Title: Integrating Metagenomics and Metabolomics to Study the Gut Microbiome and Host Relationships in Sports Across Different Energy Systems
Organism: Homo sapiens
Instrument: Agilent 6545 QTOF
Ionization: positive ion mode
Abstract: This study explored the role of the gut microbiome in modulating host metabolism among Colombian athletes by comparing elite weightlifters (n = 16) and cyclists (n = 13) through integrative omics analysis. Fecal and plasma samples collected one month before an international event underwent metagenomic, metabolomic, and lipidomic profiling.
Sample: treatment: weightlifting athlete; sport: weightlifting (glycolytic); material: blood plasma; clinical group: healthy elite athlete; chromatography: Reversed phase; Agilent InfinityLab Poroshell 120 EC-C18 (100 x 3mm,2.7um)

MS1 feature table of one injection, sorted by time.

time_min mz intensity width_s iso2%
11.68 1091.704 4.4e3 4 -
11.68 580.293 3.8e3 9 -
11.68 552.259 3.7e3 7 -
11.68 312.029 2.8e3 8 -
11.68 1017.132 2.6e3 4 -
11.68 548.404 2.3e3 5 -
11.68 508.823 2.1e3 6 -
11.68 795.972 2.1e3 4 -
11.68 1048.598 2.1e3 5 -
11.68 1030.166 1.6e3 5 -
11.68 554.257 1.6e3 8 -
11.68 528.345 1.5e3 11 -
11.68 256.024 1.4e3 5 -
11.70 1063.670 8.2e3 4 -
11.70 1027.665 5.6e3 4 -
11.70 1074.596 4.5e3 8 -
11.70 841.342 4.2e3 8 -
11.70 613.420 3.8e3 6 -
11.70 591.263 3.3e3 8 -
11.70 1094.601 2.7e3 7 -
11.70 765.986 2.4e3 6 -
11.70 1049.597 2.3e3 5 -
11.70 780.992 2.1e3 6 -
11.70 600.265 2.0e3 10 -
11.70 1081.637 1.8e3 7 -
11.70 748.542 1.7e3 10 -
11.70 1055.640 1.5e3 6 -
11.70 782.955 1.5e3 7 -
11.70 565.319 1.3e3 7 -
11.70 578.256 1.2e3 8 -
11.72 538.309 9.3e3 12 31
11.72 1080.564 8.5e3 4 46
11.72 450.358 7.2e3 4 -
11.72 1035.640 6.8e3 8 27
11.72 568.338 6.6e3 9 -
11.72 1018.691 6.1e3 4 -
11.72 459.249 6.1e3 9 -
11.72 480.335 3.7e3 7 -
11.72 598.266 3.6e3 10 -
11.72 1065.651 3.6e3 6 41
11.72 976.646 2.7e3 4 -
11.72 283.263 2.5e3 6 -
11.72 584.311 2.4e3 9 -
11.72 551.261 2.3e3 6 -
11.72 781.453 2.2e3 7 -
11.72 593.265 1.5e3 10 -
11.72 475.223 1.2e3 10 -
11.72 899.605 1.1e3 8 -
11.73 444.370 2.2e3 5 -
11.73 616.287 2.0e3 6 -
11.73 102.091 1.7e3 9 -
11.73 805.321 1.6e3 4 -
11.73 863.323 1.3e3 4 -
11.73 588.234 1.2e3 5 -
11.73 586.305 1.2e3 7 -
11.75 634.291 4.2e3 4 -
11.75 618.248 3.8e3 5 -
11.75 585.229 3.8e3 5 40
11.75 616.464 3.1e3 11 -
11.75 606.300 2.8e3 8 -
11.75 663.244 2.7e3 6 -
11.75 653.217 2.4e3 4 -
11.75 601.246 2.2e3 5 -
11.75 643.186 2.1e3 4 -
11.75 540.365 1.6e3 5 -
11.75 165.055 1.3e3 18 -
11.75 608.293 1.2e3 11 -
11.75 618.277 1.2e3 8 -
11.76 341.269 5.6e3 4 -
11.78 534.355 3.4e3 4 -
11.78 424.343 2.8e3 4 -
11.78 704.516 2.1e3 10 -
11.78 1070.600 1.9e3 7 -
11.78 796.527 1.8e3 10 -
11.78 578.280 1.7e3 5 -
11.78 831.333 1.7e3 4 -
11.78 617.280 1.5e3 6 -
11.78 646.266 1.3e3 4 -
11.80 125.000 9.2e3 6 -
11.80 528.310 7.8e3 4 -
11.80 621.276 7.6e3 5 15
11.80 1065.685 6.6e3 4 -
11.80 98.984 6.2e3 7 -
11.80 504.346 5.5e3 4 -
11.80 564.323 5.3e3 6 28
11.80 611.244 3.9e3 5 49
11.80 485.264 3.7e3 5 -
11.80 1039.670 3.6e3 4 -
11.80 644.262 3.5e3 5 -
11.80 1096.614 3.5e3 6 -
11.80 1041.658 3.5e3 4 -
11.80 605.278 3.3e3 4 -
11.80 660.308 2.2e3 6 -
11.80 642.300 2.0e3 5 -
11.80 590.331 2.0e3 4 -
11.80 689.261 2.0e3 6 -
11.80 867.358 1.9e3 5 -
11.80 632.312 1.7e3 5 -
11.80 576.277 1.7e3 6 -
11.80 627.261 1.6e3 5 -
11.81 624.281 2.7e3 5 -
11.81 660.491 2.3e3 9 -
11.81 626.277 1.6e3 4 -
11.81 286.311 1.6e3 8 -
11.81 221.118 1.6e3 7 -
11.81 604.271 1.4e3 6 -
11.81 761.639 1.2e3 10 -
11.83 240.269 4.7e3 6 -
11.83 224.128 3.7e3 21 -
11.85 572.438 4.1e3 10 -
11.85 316.285 1.9e3 4 -
11.85 222.113 1.4e3 12 -
11.86 592.338 5.2e3 5 -
11.86 528.412 3.5e3 6 -
11.86 563.299 1.5e3 4 -
11.86 210.187 1.5e3 6 -
11.86 107.085 1.3e3 17 -
11.86 568.429 1.3e3 15 -
11.88 135.044 5.8e3 13 -
11.88 484.385 4.0e3 10 -
11.88 161.096 2.1e3 8 -
11.88 379.307 1.8e3 5 -
11.88 335.279 1.5e3 7 -
11.88 396.334 1.2e3 8 -
11.90 149.023 4.8e3 14 -
11.90 440.359 2.6e3 6 -
11.90 90.948 2.3e3 13 -
11.90 95.086 1.5e3 8 -
11.90 102.954 1.1e3 14 -
11.91 123.117 1.3e3 11 -
11.91 279.093 1.1e3 8 -
11.93 105.935 1.6e3 38 -
11.93 230.248 1.5e3 10 -
11.95 540.367 8.7e3 4 -
11.95 283.263 4.8e3 5 -
11.95 440.315 2.9e3 4 -
11.95 219.174 2.0e3 5 -
11.95 279.232 1.3e3 17 -
11.96 447.346 1.2e3 13 -
11.98 804.553 9.5e3 19 -
11.98 780.553 6.6e3 20 -
11.98 462.298 6.2e3 6 -
11.98 308.295 3.6e3 5 -
11.98 536.229 3.0e3 4 -
11.98 579.225 2.4e3 5 -
11.98 796.525 2.4e3 18 -
11.98 518.263 2.0e3 4 -
11.98 532.339 2.0e3 3 -
11.98 780.600 1.7e3 17 -
11.98 524.274 1.6e3 4 -
11.98 502.331 1.5e3 7 -
11.98 825.310 1.5e3 4 -
11.98 207.174 1.5e3 5 -
11.98 534.229 1.4e3 4 -
11.98 140.069 1.4e3 6 -
11.98 688.484 1.3e3 21 -
11.98 904.480 1.2e3 15 -
12.00 1001.659 4.8e3 4 -
12.00 660.307 3.2e3 12 -
12.00 744.589 3.0e3 7 -
12.00 632.313 2.3e3 11 -
12.00 787.661 1.6e3 13 -
12.01 644.263 3.5e3 12 -
12.01 611.244 3.4e3 6 -
12.01 604.270 1.7e3 10 -
12.01 55.935 1.3e3 40 -
12.03 572.372 8.4e3 4 -
12.03 485.265 6.4e3 10 -
12.03 1027.670 3.1e3 6 -
12.03 1026.693 3.0e3 5 -
12.03 889.338 1.9e3 9 -
12.03 1056.620 1.7e3 6 -
12.03 1039.667 1.6e3 6 -
12.05 564.325 8.0e3 9 41
12.05 541.330 7.0e3 5 -
12.05 125.000 6.3e3 7 -
12.05 802.002 5.7e3 4 -
12.05 533.341 5.5e3 5 -
12.05 1017.689 5.4e3 5 28
12.05 606.308 4.3e3 7 -
12.05 1063.179 4.1e3 4 -
12.05 534.338 3.7e3 6 -
12.05 240.100 2.9e3 7 -
12.05 1082.152 1.9e3 4 -
12.05 314.030 1.6e3 6 -
12.05 1094.620 1.5e3 7 -
12.05 580.294 1.3e3 6 -
12.05 795.559 1.3e3 5 -
12.05 789.486 1.1e3 6 -
12.06 809.488 7.4e3 5 -
12.06 1087.669 6.1e3 7 34
12.06 578.276 5.6e3 7 48
12.06 258.110 5.4e3 5 -
12.06 794.014 5.3e3 5 -
12.06 576.275 4.7e3 7 -
12.06 867.358 4.6e3 7 -
12.06 1066.187 4.4e3 4 -
12.06 617.279 3.6e3 8 47
12.06 639.435 3.2e3 6 -
12.06 590.331 3.1e3 8 72
